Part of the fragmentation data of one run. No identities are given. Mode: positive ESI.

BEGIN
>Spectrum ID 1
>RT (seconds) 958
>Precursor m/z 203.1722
| mz | rel. int. |
| ---: | ---: |
| 105.070 | 999 |
| 147.117 | 568 |
| 119.086 | 534 |
| 91.055 | 406 |
| 133.102 | 351 |
| 95.086 | 294 |
| 93.070 | 215 |
| 81.070 | 205 |
| 109.101 | 200 |
| 67.054 | 191 |
| 107.086 | 190 |
| 79.054 | 131 |
| 161.133 | 128 |
| 121.103 | 107 |
| 69.070 | 104 |
| 145.102 | 102 |
| 131.085 | 89 |
| 106.074 | 83 |
END

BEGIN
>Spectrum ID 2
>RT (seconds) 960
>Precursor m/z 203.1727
| mz | rel. int. |
| ---: | ---: |
| 105.070 | 999 |
| 147.116 | 591 |
| 119.086 | 527 |
| 133.102 | 359 |
| 91.055 | 301 |
| 95.086 | 249 |
| 93.070 | 230 |
| 109.101 | 210 |
| 79.054 | 188 |
| 81.070 | 186 |
| 161.132 | 177 |
| 107.086 | 170 |
| 69.069 | 169 |
| 67.054 | 163 |
| 121.101 | 137 |
| 131.085 | 112 |
| 145.101 | 112 |
| 77.037 | 84 |
END

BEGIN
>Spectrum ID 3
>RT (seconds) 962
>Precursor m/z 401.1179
| mz | rel. int. |
| ---: | ---: |
| 401.123 | 999 |
| 368.086 | 144 |
| 217.045 | 54 |
| 167.067 | 52 |
| 151.093 | 51 |
| 386.101 | 48 |
| 310.064 | 47 |
| 149.130 | 45 |
| 167.030 | 45 |
END

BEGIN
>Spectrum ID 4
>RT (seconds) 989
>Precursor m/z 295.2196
| mz | rel. int. |
| ---: | ---: |
| 81.033 | 999 |
| 151.114 | 512 |
| 81.069 | 479 |
| 67.054 | 412 |
| 79.055 | 371 |
| 95.084 | 350 |
| 69.069 | 314 |
| 93.067 | 307 |
| 105.071 | 304 |
| 95.050 | 302 |
| 109.099 | 294 |
| 165.127 | 271 |
| 133.101 | 250 |
| 97.101 | 210 |
| 91.055 | 191 |
| 119.086 | 189 |
| 83.049 | 184 |
| 83.085 | 180 |
END

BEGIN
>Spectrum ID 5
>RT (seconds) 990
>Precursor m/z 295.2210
| mz | rel. int. |
| ---: | ---: |
| 151.111 | 999 |
| 81.033 | 965 |
| 93.069 | 711 |
| 67.055 | 569 |
| 95.048 | 569 |
| 81.070 | 565 |
| 107.084 | 562 |
| 79.054 | 508 |
| 69.070 | 399 |
| 105.068 | 307 |
| 83.050 | 300 |
| 165.128 | 296 |
| 133.100 | 291 |
| 91.053 | 278 |
| 109.101 | 266 |
| 95.088 | 187 |
| 97.100 | 183 |
| 83.085 | 157 |
END

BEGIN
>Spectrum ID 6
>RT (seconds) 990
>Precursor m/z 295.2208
| mz | rel. int. |
| ---: | ---: |
| 81.033 | 999 |
| 151.113 | 800 |
| 67.054 | 746 |
| 95.049 | 708 |
| 93.070 | 565 |
| 79.055 | 447 |
| 81.071 | 426 |
| 107.085 | 415 |
| 69.070 | 405 |
| 165.127 | 370 |
| 95.086 | 347 |
| 105.070 | 328 |
| 109.101 | 326 |
| 133.100 | 310 |
| 91.055 | 269 |
| 119.087 | 226 |
| 83.048 | 202 |
| 147.116 | 168 |
END

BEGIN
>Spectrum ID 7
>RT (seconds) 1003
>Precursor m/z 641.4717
| mz | rel. int. |
| ---: | ---: |
| 303.231 | 999 |
| 321.242 | 413 |
| 285.221 | 240 |
| 304.234 | 213 |
| 322.245 | 95 |
| 201.163 | 84 |
| 267.210 | 81 |
| 286.225 | 67 |
| 257.223 | 37 |
| 161.129 | 32 |
| 305.237 | 32 |
| 163.113 | 31 |
| 219.175 | 29 |
| 149.096 | 28 |
| 135.117 | 27 |
| 179.141 | 26 |
| 149.135 | 21 |
| 202.165 | 20 |
END

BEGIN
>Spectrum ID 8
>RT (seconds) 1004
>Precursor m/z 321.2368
| mz | rel. int. |
| ---: | ---: |
| 81.070 | 999 |
| 95.086 | 875 |
| 107.085 | 760 |
| 109.100 | 747 |
| 93.070 | 722 |
| 121.101 | 690 |
| 201.164 | 672 |
| 105.070 | 532 |
| 161.132 | 526 |
| 135.117 | 491 |
| 145.101 | 490 |
| 119.086 | 432 |
| 133.101 | 419 |
| 159.116 | 393 |
| 123.117 | 362 |
| 83.048 | 362 |
| 147.116 | 338 |
| 131.086 | 314 |
END

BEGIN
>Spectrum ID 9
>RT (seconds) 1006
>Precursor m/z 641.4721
| mz | rel. int. |
| ---: | ---: |
| 303.232 | 999 |
| 321.242 | 364 |
| 285.221 | 280 |
| 304.235 | 202 |
| 322.246 | 77 |
| 201.164 | 76 |
| 267.210 | 73 |
| 286.224 | 54 |
| 179.142 | 24 |
| 257.225 | 22 |
| 163.112 | 21 |
| 219.173 | 20 |
END

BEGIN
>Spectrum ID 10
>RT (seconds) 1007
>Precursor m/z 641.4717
| mz | rel. int. |
| ---: | ---: |
| 303.232 | 999 |
| 321.242 | 364 |
| 285.220 | 283 |
| 304.235 | 219 |
| 201.164 | 86 |
| 267.211 | 76 |
| 322.245 | 73 |
| 286.224 | 61 |
| 179.143 | 27 |
| 257.227 | 25 |
| 203.177 | 23 |
| 305.236 | 22 |
| 149.095 | 21 |
| 163.114 | 21 |
| 161.132 | 20 |
END

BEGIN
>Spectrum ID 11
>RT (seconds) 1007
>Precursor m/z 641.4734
| mz | rel. int. |
| ---: | ---: |
| 303.231 | 999 |
| 321.242 | 363 |
| 285.221 | 287 |
| 304.235 | 198 |
| 201.164 | 80 |
| 267.210 | 77 |
| 322.245 | 69 |
| 286.223 | 57 |
| 179.143 | 27 |
| 161.131 | 22 |
| 257.225 | 22 |
END

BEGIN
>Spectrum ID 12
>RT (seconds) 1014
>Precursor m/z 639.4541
| mz | rel. int. |
| ---: | ---: |
| 303.231 | 999 |
| 321.241 | 419 |
| 285.220 | 312 |
| 304.234 | 118 |
| 201.164 | 94 |
| 267.213 | 91 |
| 257.229 | 51 |
| 322.244 | 38 |
| 179.143 | 36 |
| 109.100 | 28 |
| 286.218 | 27 |
| 247.161 | 25 |
| 135.117 | 24 |
| 149.096 | 23 |
| 219.171 | 22 |
| 137.131 | 21 |
| 301.214 | 21 |
| 147.113 | 20 |
END

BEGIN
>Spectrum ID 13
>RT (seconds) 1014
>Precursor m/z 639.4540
| mz | rel. int. |
| ---: | ---: |
| 303.232 | 999 |
| 321.241 | 376 |
| 285.221 | 294 |
| 201.163 | 128 |
| 304.234 | 124 |
| 267.206 | 101 |
| 286.228 | 45 |
| 322.244 | 43 |
| 621.446 | 32 |
| 161.138 | 32 |
| 219.176 | 30 |
| 179.142 | 30 |
| 163.110 | 27 |
| 301.217 | 26 |
| 203.182 | 25 |
| 319.223 | 25 |
| 135.119 | 24 |
| 95.086 | 24 |
END

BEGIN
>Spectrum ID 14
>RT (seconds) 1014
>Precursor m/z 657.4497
| mz | rel. int. |
| ---: | ---: |
| 303.230 | 999 |
| 321.240 | 645 |
| 301.213 | 314 |
| 319.232 | 286 |
| 304.234 | 260 |
| 285.221 | 247 |
| 267.212 | 126 |
| 639.452 | 116 |
| 322.242 | 111 |
| 621.457 | 99 |
| 284.216 | 72 |
| 153.100 | 68 |
| 203.113 | 67 |
| 272.205 | 61 |
| 302.215 | 59 |
| 320.224 | 58 |
| 165.125 | 57 |
| 105.093 | 55 |
END

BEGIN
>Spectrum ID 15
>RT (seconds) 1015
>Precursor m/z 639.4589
| mz | rel. int. |
| ---: | ---: |
| 303.232 | 999 |
| 321.243 | 391 |
| 285.221 | 343 |
| 304.235 | 129 |
| 267.208 | 94 |
| 201.167 | 67 |
| 301.214 | 61 |
| 322.248 | 55 |
| 257.224 | 35 |
| 179.152 | 31 |
| 137.096 | 29 |
| 319.225 | 27 |
| 163.113 | 25 |
| 159.111 | 24 |
| 203.179 | 24 |
| 199.150 | 23 |
| 121.101 | 22 |
| 109.100 | 21 |
END

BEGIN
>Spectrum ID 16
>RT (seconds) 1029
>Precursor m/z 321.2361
| mz | rel. int. |
| ---: | ---: |
| 81.069 | 999 |
| 95.086 | 852 |
| 107.087 | 778 |
| 121.100 | 722 |
| 109.101 | 676 |
| 93.069 | 641 |
| 201.162 | 541 |
| 161.131 | 516 |
| 105.070 | 495 |
| 135.118 | 478 |
| 145.101 | 462 |
| 137.095 | 399 |
| 119.086 | 395 |
| 147.115 | 358 |
| 133.101 | 348 |
| 131.086 | 333 |
| 123.116 | 300 |
| 83.049 | 295 |
END

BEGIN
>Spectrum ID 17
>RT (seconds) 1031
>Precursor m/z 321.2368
| mz | rel. int. |
| ---: | ---: |
| 95.085 | 999 |
| 81.070 | 981 |
| 107.085 | 852 |
| 109.100 | 693 |
| 93.070 | 685 |
| 201.162 | 618 |
| 105.070 | 617 |
| 121.104 | 554 |
| 135.116 | 528 |
| 147.120 | 455 |
| 145.100 | 416 |
| 123.116 | 413 |
| 161.135 | 413 |
| 149.134 | 377 |
| 133.103 | 335 |
| 119.087 | 317 |
| 109.064 | 304 |
| 175.149 | 275 |
END

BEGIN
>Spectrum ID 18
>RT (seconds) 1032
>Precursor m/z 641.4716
| mz | rel. int. |
| ---: | ---: |
| 303.232 | 999 |
| 321.243 | 532 |
| 285.223 | 276 |
| 304.235 | 209 |
| 267.212 | 150 |
| 123.115 | 97 |
| 135.117 | 86 |
| 201.163 | 81 |
| 322.252 | 72 |
| 179.150 | 65 |
| 287.233 | 63 |
| 237.151 | 62 |
| 301.208 | 62 |
| 243.173 | 60 |
| 167.145 | 56 |
| 149.130 | 53 |
| 319.225 | 51 |
| 133.100 | 51 |
END

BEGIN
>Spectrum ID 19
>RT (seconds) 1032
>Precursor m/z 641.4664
| mz | rel. int. |
| ---: | ---: |
| 303.233 | 999 |
| 321.238 | 365 |
| 285.222 | 361 |
| 304.234 | 207 |
| 286.216 | 168 |
| 322.251 | 139 |
| 304.286 | 81 |
| 305.231 | 77 |
| 201.163 | 73 |
| 271.235 | 61 |
| 137.133 | 59 |
| 201.126 | 56 |
| 304.094 | 54 |
| 219.173 | 51 |
| 622.278 | 48 |
| 163.148 | 43 |
| 267.217 | 43 |
| 145.132 | 42 |
END

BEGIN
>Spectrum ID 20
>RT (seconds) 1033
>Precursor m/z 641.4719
| mz | rel. int. |
| ---: | ---: |
| 303.231 | 999 |
| 304.233 | 325 |
| 321.244 | 280 |
| 285.218 | 254 |
| 267.213 | 104 |
| 135.115 | 74 |
| 322.239 | 72 |
| 107.081 | 69 |
| 167.143 | 68 |
| 219.176 | 68 |
| 286.227 | 65 |
| 187.118 | 63 |
| 201.162 | 63 |
| 303.091 | 57 |
| 149.127 | 55 |
| 127.114 | 54 |
| 153.140 | 53 |
| 319.311 | 53 |
END

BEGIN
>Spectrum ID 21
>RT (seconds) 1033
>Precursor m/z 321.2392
| mz | rel. int. |
| ---: | ---: |
| 107.085 | 999 |
| 81.069 | 734 |
| 95.087 | 650 |
| 93.069 | 587 |
| 109.101 | 550 |
| 121.099 | 535 |
| 135.116 | 490 |
| 201.162 | 416 |
| 119.086 | 389 |
| 161.137 | 345 |
| 159.116 | 334 |
| 147.117 | 328 |
| 137.131 | 307 |
| 109.064 | 303 |
| 145.101 | 284 |
| 79.054 | 279 |
| 133.102 | 269 |
| 123.117 | 262 |
END

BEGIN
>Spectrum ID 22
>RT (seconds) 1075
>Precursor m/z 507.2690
| mz | rel. int. |
| ---: | ---: |
| 303.086 | 999 |
| 167.034 | 343 |
| 205.196 | 281 |
| 304.088 | 229 |
| 123.117 | 152 |
| 149.128 | 138 |
| 109.104 | 132 |
| 305.090 | 84 |
| 81.067 | 79 |
| 137.144 | 71 |
| 67.023 | 67 |
| 489.395 | 65 |
| 97.116 | 63 |
| 168.041 | 62 |
| 135.117 | 58 |
| 302.729 | 58 |
| 206.197 | 54 |
| 183.168 | 53 |
END

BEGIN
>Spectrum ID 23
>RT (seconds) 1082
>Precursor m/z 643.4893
| mz | rel. int. |
| ---: | ---: |
| 303.229 | 999 |
| 304.232 | 237 |
| 109.103 | 148 |
| 305.245 | 139 |
| 163.149 | 119 |
| 121.098 | 105 |
| 149.130 | 97 |
| 643.497 | 95 |
| 93.069 | 72 |
| 247.174 | 70 |
| 257.257 | 67 |
| 123.114 | 63 |
| 257.223 | 63 |
| 285.245 | 57 |
| 321.242 | 57 |
| 151.149 | 57 |
| 193.115 | 51 |
| 306.245 | 49 |
END

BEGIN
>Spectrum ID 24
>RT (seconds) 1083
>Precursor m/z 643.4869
| mz | rel. int. |
| ---: | ---: |
| 303.231 | 999 |
| 304.233 | 268 |
| 109.101 | 183 |
| 135.115 | 144 |
| 149.130 | 119 |
| 257.226 | 112 |
| 305.246 | 110 |
| 121.102 | 109 |
| 95.084 | 105 |
| 321.240 | 104 |
| 643.485 | 104 |
| 107.084 | 103 |
| 247.165 | 97 |
| 267.206 | 83 |
| 93.073 | 82 |
| 233.150 | 79 |
| 287.237 | 75 |
| 607.472 | 75 |
END

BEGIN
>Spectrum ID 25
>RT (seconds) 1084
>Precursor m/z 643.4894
| mz | rel. int. |
| ---: | ---: |
| 303.231 | 999 |
| 304.236 | 229 |
| 285.218 | 153 |
| 109.102 | 147 |
| 305.247 | 143 |
| 95.086 | 120 |
| 149.135 | 113 |
| 247.168 | 108 |
| 123.116 | 107 |
| 135.121 | 85 |
| 321.242 | 84 |
| 163.142 | 82 |
| 175.144 | 75 |
| 107.088 | 64 |
| 233.155 | 64 |
| 287.233 | 63 |
| 137.134 | 60 |
| 207.135 | 60 |
END

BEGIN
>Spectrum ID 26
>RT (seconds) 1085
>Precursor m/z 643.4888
| mz | rel. int. |
| ---: | ---: |
| 303.232 | 999 |
| 304.236 | 245 |
| 305.249 | 151 |
| 109.102 | 122 |
| 643.494 | 116 |
| 149.132 | 105 |
| 285.219 | 103 |
| 321.249 | 95 |
| 193.126 | 89 |
| 135.118 | 89 |
| 247.175 | 86 |
| 107.084 | 84 |
| 257.222 | 80 |
| 123.117 | 76 |
| 221.151 | 72 |
| 287.235 | 70 |
| 121.102 | 68 |
| 201.162 | 54 |
END

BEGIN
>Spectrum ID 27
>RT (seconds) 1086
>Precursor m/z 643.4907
| mz | rel. int. |
| ---: | ---: |
| 303.230 | 999 |
| 304.236 | 254 |
| 109.102 | 142 |
| 285.221 | 127 |
| 149.133 | 124 |
| 247.167 | 108 |
| 123.116 | 99 |
| 305.246 | 98 |
| 163.147 | 94 |
| 321.243 | 91 |
| 287.236 | 85 |
| 221.156 | 80 |
| 269.224 | 79 |
| 121.101 | 74 |
| 257.225 | 71 |
| 95.085 | 65 |
| 643.498 | 65 |
| 177.160 | 58 |
END

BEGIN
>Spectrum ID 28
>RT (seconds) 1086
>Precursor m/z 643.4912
| mz | rel. int. |
| ---: | ---: |
| 303.230 | 999 |
| 304.235 | 217 |
| 109.102 | 156 |
| 321.241 | 123 |
| 305.244 | 120 |
| 95.087 | 118 |
| 285.222 | 116 |
| 135.120 | 93 |
| 643.489 | 89 |
| 257.218 | 85 |
| 123.116 | 84 |
| 247.170 | 77 |
| 161.135 | 73 |
| 163.144 | 71 |
| 137.129 | 69 |
| 149.131 | 66 |
| 121.101 | 63 |
| 269.229 | 56 |
END

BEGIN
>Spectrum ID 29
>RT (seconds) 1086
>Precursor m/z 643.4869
| mz | rel. int. |
| ---: | ---: |
| 303.231 | 999 |
| 304.237 | 208 |
| 305.244 | 167 |
| 163.150 | 125 |
| 95.083 | 109 |
| 149.130 | 107 |
| 643.487 | 102 |
| 109.102 | 100 |
| 135.118 | 100 |
| 285.221 | 99 |
| 247.172 | 98 |
| 123.114 | 85 |
| 121.099 | 75 |
| 321.246 | 73 |
| 181.128 | 71 |
| 267.206 | 60 |
| 261.185 | 60 |
| 179.104 | 55 |
END

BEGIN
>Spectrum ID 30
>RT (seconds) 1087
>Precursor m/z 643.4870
| mz | rel. int. |
| ---: | ---: |
| 303.232 | 999 |
| 304.236 | 259 |
| 149.133 | 170 |
| 109.102 | 163 |
| 285.219 | 160 |
| 321.243 | 146 |
| 305.247 | 142 |
| 643.481 | 105 |
| 247.165 | 104 |
| 121.100 | 83 |
| 163.146 | 76 |
| 207.135 | 72 |
| 95.088 | 70 |
| 135.118 | 66 |
| 123.117 | 64 |
| 221.163 | 57 |
| 269.232 | 54 |
| 179.103 | 53 |
END

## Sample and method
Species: Eremophila fraseri
Instrument: micrOTOF-Q II
Material: leaf extract
Phylogenetic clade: h11
Setting: eremean
Dataset: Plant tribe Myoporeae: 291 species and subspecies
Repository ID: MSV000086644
